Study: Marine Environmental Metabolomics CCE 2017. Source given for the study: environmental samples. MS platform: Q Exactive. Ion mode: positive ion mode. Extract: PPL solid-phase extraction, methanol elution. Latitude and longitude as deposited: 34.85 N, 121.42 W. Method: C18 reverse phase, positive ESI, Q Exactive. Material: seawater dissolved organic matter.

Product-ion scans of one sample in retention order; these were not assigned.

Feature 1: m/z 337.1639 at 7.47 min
-----
337.1639; 100
319.1534; 63
305.1383; 42
291.1591; 41
287.1278; 36
277.1432; 49
273.1486; 39
259.1324; 65
245.1172; 46
241.1218; 35
231.1377; 51
217.1221; 40
213.1272; 44
199.1115; 36
189.0912; 37
171.1169; 43
159.1165; 32
157.1015; 33
-----

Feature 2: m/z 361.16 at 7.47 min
-----
361.1635; 100
343.1914; 14
343.1535; 22
329.1381; 10
315.1584; 20
301.1433; 19
297.1482; 17
283.1328; 20
269.1535; 12
269.1182; 11
255.1376; 20
241.1226; 14
237.1285; 10
227.1074; 10
213.1269; 13
199.1117; 10
171.1162; 12
157.1011; 14
-----

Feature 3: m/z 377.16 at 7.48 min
-----
377.1577; 100
359.1863; 21
359.1480; 13
341.1754; 11
331.1904; 11
317.1377; 13
313.1796; 11
299.1637; 16
299.1276; 18
285.1479; 12
271.1685; 11
271.1325; 13
257.1174; 12
243.1382; 11
239.1073; 12
225.1273; 11
211.1124; 11
171.1169; 11
-----

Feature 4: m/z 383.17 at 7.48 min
-----
365.1561; 50
351.1417; 56
333.1330; 58
305.1377; 88
291.1226; 70
287.1274; 58
277.1426; 52
273.1122; 88
259.1333; 57
245.1167; 100
231.1015; 75
227.1070; 58
217.1224; 74
213.0911; 50
203.1071; 61
199.1118; 57
189.0913; 60
157.1014; 51
-----

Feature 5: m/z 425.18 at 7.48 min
-----
407.1665; 41
393.1588; 100
375.1432; 70
347.1497; 69
333.1335; 49
329.1715; 47
329.1436; 43
319.1544; 41
315.1219; 61
301.1431; 50
287.1275; 72
273.1114; 48
269.1170; 65
255.1404; 41
241.1228; 53
231.1015; 45
227.1075; 57
157.1014; 45
-----

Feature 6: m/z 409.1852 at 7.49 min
-----
409.1866; 100
391.1734; 32
377.1613; 44
359.1493; 44
349.1643; 34
345.1694; 31
331.1539; 55
317.1383; 32
313.1429; 51
299.1269; 40
285.1481; 44
271.1327; 50
257.1178; 39
253.1230; 33
243.1381; 40
229.1214; 32
173.0958; 30
159.1169; 32
-----

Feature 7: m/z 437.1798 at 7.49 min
-----
437.1816; 100
419.1725; 10
405.1526; 13
377.1583; 12
359.1904; 10
359.1465; 12
345.1344; 9
341.1748; 10
327.1237; 13
317.1401; 9
313.1443; 13
299.1649; 9
299.1288; 12
285.1496; 12
281.1175; 10
271.1341; 10
239.1070; 11
199.1118; 9
-----

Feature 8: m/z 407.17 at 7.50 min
-----
407.1678; 100
389.2005; 11
389.1515; 12
375.1404; 17
357.1328; 11
347.1491; 17
329.1748; 14
329.1374; 16
315.1250; 12
311.1637; 11
311.1274; 14
301.1428; 18
283.1321; 16
269.1511; 12
269.1171; 16
255.1384; 11
241.1217; 15
199.1115; 11
-----

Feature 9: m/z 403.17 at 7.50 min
-----
403.1738; 100
385.2039; 8
385.1632; 13
371.1482; 11
359.1834; 6
357.2063; 8
343.1913; 7
343.1537; 7
339.1956; 8
325.1427; 10
297.1483; 7
279.1375; 7
265.1221; 7
251.1432; 6
237.1275; 6
215.1073; 6
119.0856; 6
93.0699; 8
-----

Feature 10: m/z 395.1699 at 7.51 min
-----
395.1685; 100
377.1549; 26
363.1433; 37
345.1331; 26
317.1746; 29
317.1382; 44
303.1223; 37
299.1271; 30
289.1434; 25
285.1120; 39
275.1273; 23
271.1329; 27
257.1174; 41
243.1008; 25
229.1222; 32
215.1068; 28
173.0964; 23
171.1165; 25
-----

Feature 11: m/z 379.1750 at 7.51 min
-----
379.1745; 100
361.1646; 44
347.1493; 34
343.1538; 29
333.1692; 35
329.1379; 32
319.1540; 37
315.1587; 30
301.1430; 49
287.1275; 27
283.1327; 37
273.1479; 34
259.1326; 33
255.1376; 30
241.1225; 42
213.1276; 28
199.1112; 27
171.1168; 29
-----

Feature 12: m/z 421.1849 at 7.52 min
-----
421.1848; 100
403.1714; 16
389.1614; 15
371.1465; 13
361.1650; 14
343.1538; 21
329.1387; 13
325.1438; 15
315.1585; 11
311.1276; 13
301.1433; 11
297.1484; 21
283.1327; 18
269.1528; 12
265.1227; 11
255.1374; 12
241.1226; 12
237.1277; 12
-----

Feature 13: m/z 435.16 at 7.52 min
-----
435.1555; 100
417.1940; 11
403.1816; 9
403.1296; 9
399.1806; 7
385.1657; 10
375.1404; 8
371.1873; 9
357.1703; 14
343.1545; 9
339.1591; 10
311.1638; 11
297.1483; 12
283.1327; 8
279.1371; 8
269.1519; 8
255.1383; 7
211.1120; 7
-----

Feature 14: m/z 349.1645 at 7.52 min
-----
349.1643; 100
331.1909; 29
331.1530; 38
317.1380; 25
303.1586; 28
289.1432; 31
285.1480; 26
271.1327; 32
257.1534; 21
257.1164; 20
243.1379; 33
229.1223; 28
225.1270; 21
211.1117; 22
171.1165; 21
157.1012; 21
84.0809; 22
81.0700; 23
-----

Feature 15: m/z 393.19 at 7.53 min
-----
393.1910; 100
375.1806; 39
361.1619; 28
361.1284; 36
347.1861; 29
343.1548; 32
333.1333; 28
329.1746; 30
315.1587; 47
315.1220; 33
297.1482; 35
287.1636; 28
283.1325; 29
269.1522; 31
255.1382; 33
255.1013; 27
241.1220; 27
227.1069; 32
-----

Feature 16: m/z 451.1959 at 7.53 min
-----
451.1979; 100
447.3463; 29
433.1832; 22
401.1568; 18
373.1635; 21
355.1534; 16
341.1392; 16
313.1432; 22
299.1274; 16
295.1321; 17
285.1476; 15
281.1167; 15
253.1234; 14
227.1068; 16
215.1064; 13
211.1119; 14
185.0955; 14
109.0646; 14
-----

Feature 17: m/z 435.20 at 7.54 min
-----
417.1919; 76
403.1856; 52
403.1390; 55
399.2676; 59
385.1690; 67
371.1854; 49
357.1703; 100
343.1540; 55
339.1591; 56
329.1751; 56
325.1432; 56
297.1483; 70
283.1323; 52
279.1380; 56
255.1380; 50
251.1437; 53
237.1275; 51
119.0857; 60
-----

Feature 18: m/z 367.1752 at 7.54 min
-----
367.1746; 93
349.1645; 64
335.1492; 56
317.1385; 66
307.1537; 51
303.1583; 47
289.1433; 100
271.1327; 74
261.1479; 54
257.1169; 59
247.1323; 52
243.1381; 53
233.1167; 45
229.1223; 71
215.1077; 49
201.1274; 44
187.1118; 42
173.0964; 52
-----

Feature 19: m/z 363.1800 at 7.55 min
-----
363.1807; 100
345.1696; 56
327.1591; 30
317.1743; 45
313.1427; 30
303.1589; 38
299.1635; 48
285.1478; 51
271.1669; 29
271.1328; 35
257.1536; 42
243.1379; 35
229.1216; 31
225.1267; 33
215.1070; 32
211.1123; 29
197.1324; 33
171.1170; 32
-----

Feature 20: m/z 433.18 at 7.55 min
-----
415.2140; 53
415.1679; 73
401.1620; 100
387.1805; 59
369.2083; 54
369.1695; 65
355.1914; 58
355.1541; 88
341.1371; 68
337.1429; 67
327.1595; 59
309.1483; 62
295.1325; 72
281.1531; 53
267.1381; 52
173.0959; 53
131.0854; 55
119.0855; 53
-----

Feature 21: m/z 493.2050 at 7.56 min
-----
493.2068; 100
461.1830; 11
447.3474; 16
443.1656; 6
415.1734; 11
369.1703; 12
355.1535; 9
309.1484; 10
295.1325; 8
193.0856; 9
171.1166; 9
163.0758; 6
147.1166; 6
143.0859; 5
135.0806; 8
121.1013; 10
119.0855; 12
95.0857; 10
-----

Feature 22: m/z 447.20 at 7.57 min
-----
447.2063; 100
429.1912; 19
415.1772; 16
415.1360; 15
383.1846; 14
369.1731; 26
355.1541; 17
351.1600; 19
327.1593; 14
323.1636; 13
309.1482; 17
295.1691; 13
295.1326; 15
283.1325; 13
227.1068; 13
211.1114; 15
173.0958; 13
109.0648; 15
-----

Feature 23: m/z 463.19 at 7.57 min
-----
447.3473; 65
445.1842; 62
431.1754; 100
413.1576; 52
385.1647; 78
367.1518; 53
353.1737; 59
325.1431; 60
297.1471; 56
293.1535; 58
279.1379; 58
265.1219; 53
255.1375; 52
227.1071; 53
209.1335; 53
159.1170; 55
119.0855; 56
107.0855; 76
-----

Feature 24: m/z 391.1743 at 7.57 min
-----
391.1738; 47
373.2057; 7
373.1612; 11
359.1493; 6
345.1698; 7
331.1534; 8
327.1588; 7
313.1433; 12
299.1278; 6
285.1484; 7
271.1326; 7
267.1375; 7
253.1224; 9
239.1430; 7
225.1274; 8
197.1318; 7
167.0342; 8
149.0234; 100
-----

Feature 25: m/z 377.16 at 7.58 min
-----
377.1575; 100
359.1859; 19
359.1480; 12
345.1316; 15
317.1384; 16
313.1794; 13
299.1638; 20
299.1273; 13
285.1484; 13
281.1533; 11
271.1328; 16
257.1533; 11
257.1173; 13
239.1423; 11
229.1226; 13
225.1278; 11
211.1118; 14
183.1168; 12
-----

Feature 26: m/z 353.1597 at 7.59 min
-----
353.1591; 75
335.1483; 31
321.1329; 39
303.1217; 34
293.1382; 43
279.1223; 30
275.1276; 100
261.1115; 53
247.1333; 48
243.1014; 31
233.1164; 40
229.1226; 39
215.1074; 51
201.0910; 35
187.1120; 50
173.0963; 38
171.1168; 29
119.0851; 29
-----

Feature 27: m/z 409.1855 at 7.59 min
-----
409.1858; 100
391.1743; 43
377.1600; 41
359.1487; 42
331.1537; 51
317.1381; 36
313.1430; 44
299.1275; 46
285.1478; 43
271.1326; 53
257.1169; 34
253.1232; 30
243.1384; 32
239.1075; 30
229.1221; 35
225.1281; 33
215.1064; 33
211.1122; 42
-----

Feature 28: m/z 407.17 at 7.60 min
-----
407.1678; 100
389.2004; 14
389.1508; 10
375.1404; 16
347.1485; 13
329.1747; 10
329.1382; 17
315.1219; 11
311.1637; 14
311.1267; 12
301.1429; 14
297.1117; 10
287.1281; 12
283.1326; 13
269.1171; 14
255.1383; 10
241.1223; 14
227.1074; 10
-----

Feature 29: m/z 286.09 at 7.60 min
-----
286.0886; 8
250.1120; 100
248.0961; 3
194.0495; 59
182.0495; 14
-----

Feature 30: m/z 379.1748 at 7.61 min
-----
379.1741; 100
361.1632; 29
347.1484; 36
333.1694; 27
329.1385; 29
319.1536; 30
301.1429; 50
287.1273; 26
283.1325; 27
273.1488; 29
269.1174; 21
259.1331; 34
255.1380; 40
241.1227; 25
227.1423; 21
227.1068; 28
213.1277; 27
199.1120; 28
-----

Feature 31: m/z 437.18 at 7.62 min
-----
437.1811; 100
419.1725; 11
405.1509; 13
359.1508; 18
341.1399; 11
331.1552; 11
327.1608; 12
327.1236; 10
317.1403; 11
313.1442; 10
299.1290; 14
285.1131; 10
281.1179; 10
271.1339; 12
253.1225; 11
211.1117; 10
135.0803; 11
107.0855; 10
-----

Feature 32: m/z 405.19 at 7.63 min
-----
405.1922; 100
387.1761; 24
373.1673; 18
373.1207; 16
369.1699; 16
359.1857; 16
345.1703; 19
341.1755; 16
327.1589; 31
313.1429; 21
309.1478; 16
299.1631; 19
285.1484; 16
281.1524; 16
267.1378; 18
239.1431; 16
227.1070; 16
225.1275; 15
-----

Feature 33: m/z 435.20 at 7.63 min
-----
435.2064; 100
417.1903; 31
403.1293; 24
399.1801; 16
385.1673; 28
371.1859; 20
357.1704; 39
357.1313; 17
339.1591; 27
325.1432; 21
311.1633; 23
297.1481; 30
283.1691; 19
283.1332; 19
279.1378; 16
255.1377; 17
237.1272; 17
131.0856; 16
-----

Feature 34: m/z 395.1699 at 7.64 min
-----
395.1702; 100
377.1563; 22
363.1432; 34
335.1485; 23
317.1375; 38
303.1218; 21
299.1641; 21
299.1275; 26
289.1426; 24
285.1115; 31
275.1275; 22
271.1328; 23
257.1163; 32
243.1379; 25
243.1024; 22
229.1218; 28
215.1070; 29
171.1167; 20
-----

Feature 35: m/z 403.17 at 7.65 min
-----
403.1734; 100
385.2086; 9
385.1595; 11
371.1471; 9
343.1539; 10
325.1802; 6
325.1430; 7
311.1635; 8
297.1481; 8
269.1537; 8
265.1214; 6
223.1121; 6
185.0957; 6
173.0961; 7
169.1012; 6
157.1016; 8
119.0856; 6
109.0649; 7
-----

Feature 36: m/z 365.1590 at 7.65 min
-----
365.1576; 100
347.1862; 28
333.1327; 26
319.1537; 18
305.1380; 25
301.1794; 20
287.1640; 26
287.1279; 32
273.1129; 20
259.1325; 25
245.1167; 27
241.1220; 21
227.1072; 27
217.1219; 22
203.1065; 19
199.1114; 27
187.1116; 20
171.1168; 19
-----

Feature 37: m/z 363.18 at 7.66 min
-----
363.1808; 100
345.1698; 61
331.1541; 29
327.1591; 30
317.1743; 42
303.1587; 35
303.1216; 27
299.1635; 37
285.1485; 52
267.1375; 26
257.1535; 39
243.1378; 38
239.1438; 28
229.1216; 30
225.1271; 28
215.1075; 25
197.1326; 25
157.1010; 25
-----

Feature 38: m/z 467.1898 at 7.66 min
-----
467.1919; 100
447.3463; 33
435.1690; 22
389.1602; 17
343.1525; 14
329.1382; 18
315.1238; 14
287.1276; 17
283.1326; 22
269.1166; 18
255.1014; 15
241.1217; 16
227.1068; 17
215.1069; 17
185.0960; 17
173.0960; 13
119.0857; 17
109.0649; 14
-----

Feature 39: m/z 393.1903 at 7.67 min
-----
393.1920; 100
375.1820; 65
361.1681; 42
361.1243; 48
347.1855; 43
343.1539; 47
333.1689; 53
315.1582; 78
315.1216; 47
301.1425; 42
297.1481; 47
283.1322; 42
273.1481; 46
269.1527; 48
255.1379; 53
241.1226; 51
227.1438; 40
227.1074; 47
-----

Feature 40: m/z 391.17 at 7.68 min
-----
391.1738; 52
373.1642; 12
359.1487; 9
345.1697; 9
331.1538; 8
327.1591; 7
313.1428; 13
299.1272; 6
295.1321; 6
285.1481; 8
271.1330; 7
267.1378; 7
253.1217; 7
243.1375; 6
239.1430; 6
225.1275; 7
167.0336; 8
149.0234; 100
-----

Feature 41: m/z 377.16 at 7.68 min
-----
377.1578; 100
359.1869; 14
345.1679; 11
341.1755; 11
331.1869; 11
331.1588; 10
327.1591; 12
317.1380; 16
313.1801; 11
299.1635; 18
299.1272; 14
285.1485; 12
281.1528; 10
271.1328; 12
257.1533; 10
257.1164; 13
239.1073; 10
171.1170; 10
-----

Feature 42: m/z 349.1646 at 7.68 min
-----
349.1639; 100
331.1901; 30
331.1531; 35
317.1382; 30
303.1583; 30
289.1431; 39
285.1843; 20
285.1483; 30
271.1327; 47
257.1539; 24
243.1380; 35
229.1225; 42
225.1276; 26
215.1069; 27
201.1275; 23
187.1116; 21
185.1321; 21
157.1015; 23
-----

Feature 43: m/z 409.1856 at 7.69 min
-----
409.1862; 100
391.1761; 35
377.1603; 41
359.1491; 36
349.1653; 30
331.1538; 57
317.1384; 29
313.1429; 51
299.1271; 43
285.1480; 37
271.1326; 48
257.1169; 39
253.1221; 32
243.1386; 37
229.1221; 34
215.1071; 30
211.1117; 32
173.0956; 29
-----

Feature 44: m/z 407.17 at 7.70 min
-----
407.1681; 100
389.2008; 12
389.1523; 11
375.1410; 15
357.1700; 12
347.1488; 12
329.1748; 13
329.1381; 16
315.1226; 11
311.1632; 10
301.1428; 13
297.1479; 10
287.1278; 11
269.1505; 10
269.1175; 16
255.1375; 11
241.1216; 11
157.1011; 10
-----

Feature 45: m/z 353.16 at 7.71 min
-----
353.1579; 100
335.1482; 18
321.1326; 23
293.1373; 19
275.1276; 30
261.1114; 21
257.1187; 17
247.1320; 19
243.1013; 18
233.1165; 28
229.1215; 21
215.1071; 27
201.0909; 19
191.1065; 16
187.1118; 27
173.0960; 28
159.0807; 16
157.1014; 16
-----

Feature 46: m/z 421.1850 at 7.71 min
-----
421.1837; 100
403.1699; 11
389.1600; 14
371.1459; 11
361.1646; 9
357.1701; 8
343.1544; 20
329.1381; 9
325.1426; 13
301.1431; 12
297.1482; 14
283.1320; 17
269.1512; 9
269.1202; 9
255.1386; 15
241.1236; 11
227.1069; 10
107.0856; 9
-----

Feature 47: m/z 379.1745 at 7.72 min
-----
379.1741; 100
361.1608; 23
347.1488; 32
333.1690; 21
329.1380; 24
319.1542; 23
301.1434; 38
287.1277; 23
283.1325; 24
273.1482; 22
259.1320; 23
255.1378; 27
241.1221; 35
227.1068; 22
213.1275; 27
199.1111; 25
185.0960; 19
157.1009; 21
-----

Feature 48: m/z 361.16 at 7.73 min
-----
361.1635; 100
343.1915; 14
343.1534; 19
329.1378; 15
315.1583; 22
301.1430; 20
297.1843; 10
297.1512; 10
283.1324; 25
273.1482; 9
269.1522; 11
269.1173; 10
255.1372; 19
241.1222; 16
227.1427; 10
227.1065; 13
195.1173; 11
157.1010; 12
-----

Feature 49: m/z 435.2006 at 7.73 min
-----
435.2069; 100
417.1899; 40
403.1843; 23
403.1382; 24
385.1663; 22
371.1854; 20
357.1700; 35
339.1595; 29
329.1743; 24
325.1432; 26
311.1634; 34
297.1485; 29
283.1317; 21
255.1390; 21
199.1118; 21
183.1170; 20
157.1011; 19
119.0857; 20
-----

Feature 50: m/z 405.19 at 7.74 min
-----
405.1911; 100
387.1808; 24
373.1664; 20
373.1250; 15
359.1855; 19
355.1547; 16
345.1324; 14
341.1746; 14
327.1586; 28
313.1432; 16
309.1472; 17
299.1641; 14
285.1478; 16
281.1528; 17
225.1273; 14
211.1115; 17
183.1175; 14
157.1015; 15
-----

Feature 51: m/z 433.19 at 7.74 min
-----
433.1835; 100
415.1674; 9
401.1574; 11
387.1800; 6
383.1480; 8
373.1647; 8
355.1914; 6
355.1537; 9
337.1803; 6
327.1580; 6
309.1479; 6
295.1327; 8
267.1375; 6
253.1219; 7
227.1072; 7
213.0909; 6
119.0856; 7
93.0699; 7
-----

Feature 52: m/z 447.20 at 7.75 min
-----
447.2052; 100
429.1906; 16
415.1758; 10
415.1348; 11
397.1646; 9
387.1805; 11
369.1709; 17
355.1547; 12
337.1431; 9
323.1633; 14
309.1468; 11
295.1321; 10
281.1527; 9
267.1377; 10
239.1059; 9
173.0960; 10
145.1011; 10
133.1015; 9
-----

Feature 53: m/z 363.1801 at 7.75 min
-----
363.1805; 100
345.1696; 65
331.1541; 40
327.1590; 29
317.1745; 48
303.1586; 37
303.1223; 30
299.1636; 51
285.1480; 54
271.1693; 29
267.1381; 31
257.1533; 41
243.1377; 50
239.1433; 31
229.1220; 27
225.1276; 36
197.1323; 40
171.1171; 29
-----

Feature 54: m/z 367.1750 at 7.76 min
-----
349.1642; 66
335.1490; 73
321.1696; 53
317.1378; 66
307.1540; 66
289.1426; 97
275.1281; 72
271.1327; 69
261.1477; 60
257.1170; 64
243.1380; 73
229.1225; 100
215.1065; 70
201.1272; 56
201.0903; 53
187.1119; 57
173.0963; 54
159.1172; 56
-----

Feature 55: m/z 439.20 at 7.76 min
-----
439.2014; 100
407.1713; 60
389.1595; 69
361.1646; 59
347.1499; 45
343.1543; 48
329.1376; 69
311.1278; 44
301.1435; 55
301.1063; 43
287.1265; 44
283.1328; 59
269.1166; 62
259.1322; 44
255.1373; 47
199.1116; 45
171.1167; 49
159.0805; 45
-----

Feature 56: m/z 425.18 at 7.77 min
-----
425.1858; 100
407.1657; 28
393.1495; 24
347.1495; 22
333.1325; 24
329.1377; 23
315.1589; 25
315.1217; 36
301.1435; 23
287.1283; 28
273.1127; 24
269.1159; 28
255.1012; 28
241.1222; 34
231.1017; 23
227.1073; 30
199.1121; 25
173.0954; 23
-----

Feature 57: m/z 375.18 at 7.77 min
-----
375.1794; 100
357.1700; 25
343.1543; 16
329.1743; 17
315.1584; 18
311.1634; 16
297.1480; 23
283.1693; 14
283.1326; 14
269.1532; 24
269.1164; 16
255.1390; 15
255.1017; 12
237.1276; 15
227.1071; 12
223.1483; 15
209.1329; 12
195.1166; 13
-----

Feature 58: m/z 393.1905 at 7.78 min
-----
393.1905; 100
375.1801; 57
361.1666; 53
361.1261; 44
347.1857; 36
343.1543; 50
329.1749; 36
315.1583; 72
301.1428; 52
297.1483; 51
269.1537; 51
255.1375; 57
255.1009; 43
241.1224; 52
227.1068; 43
199.1117; 37
173.0960; 35
157.1008; 40
-----

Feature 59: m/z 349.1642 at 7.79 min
-----
349.1638; 100
331.1905; 27
331.1534; 35
317.1380; 28
303.1584; 33
299.1266; 19
289.1430; 29
285.1845; 20
285.1479; 24
271.1327; 38
257.1532; 18
243.1375; 36
229.1222; 27
225.1275; 21
211.1124; 21
201.1276; 19
183.1170; 21
159.1167; 19
-----

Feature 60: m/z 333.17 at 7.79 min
-----
333.1689; 100
315.1588; 52
301.1432; 21
297.1487; 19
287.1637; 41
273.1478; 29
273.1142; 24
269.1537; 35
255.1378; 34
241.1213; 24
227.1428; 28
227.1081; 19
213.1275; 26
199.1107; 22
185.1334; 19
185.0962; 18
171.1165; 26
157.1013; 24
-----
